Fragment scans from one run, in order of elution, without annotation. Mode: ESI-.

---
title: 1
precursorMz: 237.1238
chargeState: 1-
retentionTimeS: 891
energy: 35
MZ: [237.1237,166.0531,193.1336,78.9574,59.0123,218.9065,127.8886,86.9369]
I: [100,45,15,11,7,3,3,3]

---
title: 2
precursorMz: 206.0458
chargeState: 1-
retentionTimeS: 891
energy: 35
MZ: [166.0531,74.9924,79.9561,188.9387]
I: [100,6,5,5]

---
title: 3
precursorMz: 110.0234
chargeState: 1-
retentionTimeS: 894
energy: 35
MZ: [58.2671,69.4102,66.7037,80.9943,61.6271,50.5355,64.0290]
I: [100,96,91,90,86,74,73]

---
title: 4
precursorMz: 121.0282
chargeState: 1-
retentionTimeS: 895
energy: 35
MZ: [121.0281,94.9916,93.0331,108.0204]
I: [100,40,13,3]

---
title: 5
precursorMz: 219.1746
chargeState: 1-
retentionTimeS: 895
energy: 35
MZ: [219.1746,78.9576]
I: [100,1]

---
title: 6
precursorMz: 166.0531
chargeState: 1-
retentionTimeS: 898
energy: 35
MZ: [166.0530,79.9559,68.9943,122.9662,80.9637,140.9764]
I: [100,37,12,3,3,2]

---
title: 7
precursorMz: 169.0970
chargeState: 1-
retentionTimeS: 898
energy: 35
MZ: [169.0971,125.0958,78.9576,94.9917,71.0125,155.9106]
I: [100,14,11,7,7,5]

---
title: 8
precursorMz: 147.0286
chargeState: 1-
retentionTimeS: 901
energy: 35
MZ: [147.0284,85.0283,87.0074,138.4304,64.2313,76.2201,54.1003,80.4667,76.1495,60.7580,50.3337]
I: [100,70,54,45,35,31,30,30,29,29,29]

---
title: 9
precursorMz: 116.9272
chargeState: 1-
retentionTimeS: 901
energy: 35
MZ: [116.9271,73.0281,99.9244,60.9917,72.9680,59.0124,99.0072,74.9924,74.0297]
I: [100,19,17,14,5,2,2,2,1]

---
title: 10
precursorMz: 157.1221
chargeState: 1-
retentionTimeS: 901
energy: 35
MZ: [90.9699,157.1221,78.9576,74.9921,113.0595]
I: [100,69,22,6,5]

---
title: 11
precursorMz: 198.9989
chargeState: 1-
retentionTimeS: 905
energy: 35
MZ: [128.9955,68.9944,58.9925,146.9862,78.9577,154.9591,176.9409]
I: [100,29,21,13,10,9,7]

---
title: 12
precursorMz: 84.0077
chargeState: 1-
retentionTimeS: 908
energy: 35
MZ: [58.5732,75.5089,77.5671]
I: [100,96,95]

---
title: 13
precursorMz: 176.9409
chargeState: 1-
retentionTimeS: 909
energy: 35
MZ: [176.9413,78.9576,158.9230,154.9587]
I: [100,62,9,9]

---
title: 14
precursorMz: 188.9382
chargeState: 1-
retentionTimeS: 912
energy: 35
MZ: [188.9382,56.9944,148.9609,114.9636,59.9840,102.0548,96.9619]
I: [100,68,16,13,9,6,5]

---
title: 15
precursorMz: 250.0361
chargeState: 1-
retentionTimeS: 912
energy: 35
MZ: [166.0531,214.9256]
I: [100,4]

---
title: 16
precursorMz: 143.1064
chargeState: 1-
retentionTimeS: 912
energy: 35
MZ: [143.1063,99.9244,76.9898,78.9986,99.0439,85.9977,64.9604]
I: [100,85,23,23,8,4,4]

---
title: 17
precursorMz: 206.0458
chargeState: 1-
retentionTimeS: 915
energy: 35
MZ: [166.0531,79.9559]
I: [100,6]

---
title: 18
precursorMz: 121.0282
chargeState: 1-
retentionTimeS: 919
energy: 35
MZ: [121.0281,94.9916,93.0333,108.0200]
I: [100,54,12,3]

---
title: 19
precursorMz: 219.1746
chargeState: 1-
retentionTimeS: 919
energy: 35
MZ: [219.1747,78.9577]
I: [100,1]

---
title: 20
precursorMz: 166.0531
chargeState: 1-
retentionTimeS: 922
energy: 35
MZ: [166.0531,79.9559,68.9943,122.9661,80.9637,140.9769]
I: [100,36,12,3,3,2]

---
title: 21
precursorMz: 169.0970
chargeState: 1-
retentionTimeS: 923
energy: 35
MZ: [169.0969,78.9576,125.0960,142.1232,94.9912,72.9543,53.0253]
I: [100,10,8,8,6,5,5]

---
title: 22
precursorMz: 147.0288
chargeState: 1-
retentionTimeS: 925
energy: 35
MZ: [147.0286,87.0074,78.9580,85.0282]
I: [100,82,50,47]

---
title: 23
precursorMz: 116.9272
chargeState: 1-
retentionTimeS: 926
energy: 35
MZ: [116.9272,73.0280,60.9917,99.9244,72.9682,74.9925,99.0076,59.0122,102.9697]
I: [100,24,18,17,6,2,2,2,1]

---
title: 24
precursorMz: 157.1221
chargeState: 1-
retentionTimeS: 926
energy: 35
MZ: [90.9699,157.1221,78.9576,113.0591,74.9922]
I: [100,72,27,9,7]

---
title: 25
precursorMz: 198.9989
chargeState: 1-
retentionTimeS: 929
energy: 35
MZ: [128.9955,68.9943,58.9925,146.9864,78.9576,176.9411,154.9591]
I: [100,28,20,13,8,6,5]

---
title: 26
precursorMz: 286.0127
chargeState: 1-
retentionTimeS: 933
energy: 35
MZ: [166.0532,96.9680,78.9576,79.9560,196.8202,81.0998,234.8796,194.1137]
I: [100,13,10,7,4,4,4,4]

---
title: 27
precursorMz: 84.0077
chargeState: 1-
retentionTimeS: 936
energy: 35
MZ: [73.2301,70.4166,63.3942,72.5813,53.6751,51.1371]
I: [100,95,91,86,79,76]

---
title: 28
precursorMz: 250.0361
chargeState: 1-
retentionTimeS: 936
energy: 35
MZ: [166.0531]
I: [100]

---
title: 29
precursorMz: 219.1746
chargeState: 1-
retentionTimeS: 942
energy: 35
MZ: [219.1746,78.9573]
I: [100,1]

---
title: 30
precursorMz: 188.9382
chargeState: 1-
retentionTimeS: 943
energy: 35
MZ: [188.9381,56.9944,114.9637,148.9615,59.9838,149.1469,161.0519,64.9060,59.8869]
I: [100,70,19,16,13,6,5,5,4]

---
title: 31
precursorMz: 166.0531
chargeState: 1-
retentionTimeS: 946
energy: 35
MZ: [166.0530,79.9559,68.9943,80.9637,122.9660,140.9764]
I: [100,35,11,3,3,2]

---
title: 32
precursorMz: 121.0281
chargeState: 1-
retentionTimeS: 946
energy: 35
MZ: [121.0281,94.9916,93.0332]
I: [100,55,11]

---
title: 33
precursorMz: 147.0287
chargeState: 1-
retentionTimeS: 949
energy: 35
MZ: [147.0279,93.1867,127.3177,99.3725,69.3388,63.3254,69.7241,68.9948,54.3440,73.5720,52.2383]
I: [100,47,47,46,44,44,42,42,40,39,39]

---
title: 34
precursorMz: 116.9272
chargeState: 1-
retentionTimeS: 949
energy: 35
MZ: [116.9271,73.0281,99.9244,60.9917,72.9681,74.9923,59.0124,99.0072]
I: [100,20,20,15,5,4,3,1]

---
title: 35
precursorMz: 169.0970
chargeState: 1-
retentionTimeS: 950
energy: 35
MZ: [169.0968,125.0961,78.9576,71.0124,142.1224,68.0128,153.0923,82.0119,72.9419]
I: [100,16,14,10,7,7,6,5,5]

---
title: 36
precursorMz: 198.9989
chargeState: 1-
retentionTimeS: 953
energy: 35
MZ: [128.9954,68.9943,58.9924,146.9862,78.9576,154.9584,176.9406]
I: [100,25,21,14,9,8,7]

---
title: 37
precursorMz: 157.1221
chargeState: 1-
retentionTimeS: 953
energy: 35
MZ: [90.9699,157.1222,78.9576,74.9923,113.0594]
I: [100,64,25,6,5]

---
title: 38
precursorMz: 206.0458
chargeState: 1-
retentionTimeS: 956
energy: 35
MZ: [166.0531,79.9563,74.9926,188.9384]
I: [100,7,6,4]

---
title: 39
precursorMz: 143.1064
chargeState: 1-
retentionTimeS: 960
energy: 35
MZ: [143.1064,99.9244,76.9898,78.9987,99.0439,57.9890,77.9930,140.8436,65.9695,139.9996]
I: [100,65,22,16,6,4,4,4,4,4]

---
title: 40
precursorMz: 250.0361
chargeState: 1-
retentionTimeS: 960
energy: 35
MZ: [166.0532]
I: [100]

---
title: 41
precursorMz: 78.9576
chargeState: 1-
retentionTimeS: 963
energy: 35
MZ: [78.9576,60.9916,53.4046,51.6252]
I: [100,1,1,1]

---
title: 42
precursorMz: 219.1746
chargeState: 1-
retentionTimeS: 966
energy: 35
MZ: [219.1746,78.9575,94.9918]
I: [100,1,1]

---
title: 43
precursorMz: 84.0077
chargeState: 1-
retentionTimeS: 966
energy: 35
MZ: [75.2798,62.6119,60.3975,52.6718]
I: [100,91,89,77]

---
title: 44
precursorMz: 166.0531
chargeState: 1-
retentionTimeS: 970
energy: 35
MZ: [166.0530,79.9559,68.9943,80.9637,122.9661,140.9767]
I: [100,37,11,4,4,2]

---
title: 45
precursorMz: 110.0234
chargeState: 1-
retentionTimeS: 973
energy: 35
MZ: [71.9994,86.1025,69.0149,93.8887]
I: [100,98,91,91]

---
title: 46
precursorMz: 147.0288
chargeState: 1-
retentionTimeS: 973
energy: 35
MZ: [147.0285,87.0075,85.0288,133.9582,66.8862,61.9869]
I: [100,77,57,55,54,53]

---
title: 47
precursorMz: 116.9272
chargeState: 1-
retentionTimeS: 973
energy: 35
MZ: [116.9271,73.0280,99.9243,60.9917,72.9683,74.9922,59.0125]
I: [100,22,19,17,9,3,2]

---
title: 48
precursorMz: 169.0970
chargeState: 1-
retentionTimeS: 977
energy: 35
MZ: [169.0972,125.0960,71.0125,94.9914,142.1217,78.9581,50.0268]
I: [100,15,11,8,7,6,4]

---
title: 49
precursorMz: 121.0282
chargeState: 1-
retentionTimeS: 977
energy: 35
MZ: [121.0281,94.9916,93.0330]
I: [100,66,13]

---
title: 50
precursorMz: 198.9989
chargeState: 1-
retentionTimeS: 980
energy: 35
MZ: [128.9955,68.9944,58.9925,146.9861,78.9575,154.9589,176.9406]
I: [100,28,24,19,8,8,7]

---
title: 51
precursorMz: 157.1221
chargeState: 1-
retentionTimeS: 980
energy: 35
MZ: [90.9699,157.1222,78.9576,113.0594,74.9924]
I: [100,65,21,5,4]

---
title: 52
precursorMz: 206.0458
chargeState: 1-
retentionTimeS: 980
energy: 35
MZ: [166.0531,79.9559,74.9924,188.9381]
I: [100,8,7,7]

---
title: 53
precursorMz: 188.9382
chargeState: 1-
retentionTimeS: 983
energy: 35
MZ: [188.9382,56.9944,148.9607,59.9839,114.9634,84.8920,71.0542]
I: [100,56,16,14,12,4,4]

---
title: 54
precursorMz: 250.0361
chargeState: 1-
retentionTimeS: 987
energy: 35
MZ: [166.0531,214.9257]
I: [100,4]

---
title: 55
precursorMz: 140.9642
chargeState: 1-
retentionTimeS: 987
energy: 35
MZ: [74.9924,75.9931,56.9944]
I: [100,5,4]

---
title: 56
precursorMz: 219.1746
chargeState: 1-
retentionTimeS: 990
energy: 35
MZ: [219.1746,94.9917,78.9574]
I: [100,1,1]

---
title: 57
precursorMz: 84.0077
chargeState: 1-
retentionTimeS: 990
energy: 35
MZ: [53.5250,77.2703,59.0851,67.6745,64.0747]
I: [100,93,92,89,81]

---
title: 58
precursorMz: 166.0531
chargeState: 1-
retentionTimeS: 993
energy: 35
MZ: [166.0530,79.9559,68.9943,122.9660,80.9637,140.9767]
I: [100,35,10,3,3,2]

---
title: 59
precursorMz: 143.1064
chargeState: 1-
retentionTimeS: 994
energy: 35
MZ: [143.1064,99.9243,76.9900,78.9987,99.0436,114.9009]
I: [100,78,36,24,13,5]

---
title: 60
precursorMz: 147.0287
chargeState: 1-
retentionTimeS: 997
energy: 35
MZ: [147.0280,120.0657,95.6898,92.3092,115.3145,70.8778,90.2442,87.1429,126.5100,73.3993,77.6164,63.4229,74.5392,53.2787]
I: [100,97,92,79,75,73,71,70,70,67,64,61,61,55]

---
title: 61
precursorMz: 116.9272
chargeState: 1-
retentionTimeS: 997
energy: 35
MZ: [116.9271,73.0281,60.9917,99.9243,72.9683,74.9923,99.0073,71.0491,59.0124]
I: [100,27,21,20,11,4,2,2,2]

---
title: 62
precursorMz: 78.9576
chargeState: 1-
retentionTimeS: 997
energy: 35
MZ: [78.9576,60.9917,75.5503,74.3779,63.2046,73.1138,55.7637,61.9921]
I: [100,3,1,1,1,1,1,1]

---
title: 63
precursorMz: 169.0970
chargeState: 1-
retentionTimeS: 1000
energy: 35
MZ: [169.0970,142.1227,125.0959,71.0125,94.9915,95.8913,151.1114,78.9578,64.0234,86.9096]
I: [100,17,12,11,8,6,6,6,5,5]

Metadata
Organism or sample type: Mus musculus
Acquired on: Thermo Q Exactive Orbitrap
Study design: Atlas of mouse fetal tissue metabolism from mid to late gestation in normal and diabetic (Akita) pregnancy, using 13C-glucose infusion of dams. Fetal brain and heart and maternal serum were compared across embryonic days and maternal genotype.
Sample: treatment: 13C-glucose infusion of dam for 3 hours; health: diabetic pregnancy (hyperglycemic); time: embryonic day 10; material: fetal heart; genotype: Akita diabetic dam
Data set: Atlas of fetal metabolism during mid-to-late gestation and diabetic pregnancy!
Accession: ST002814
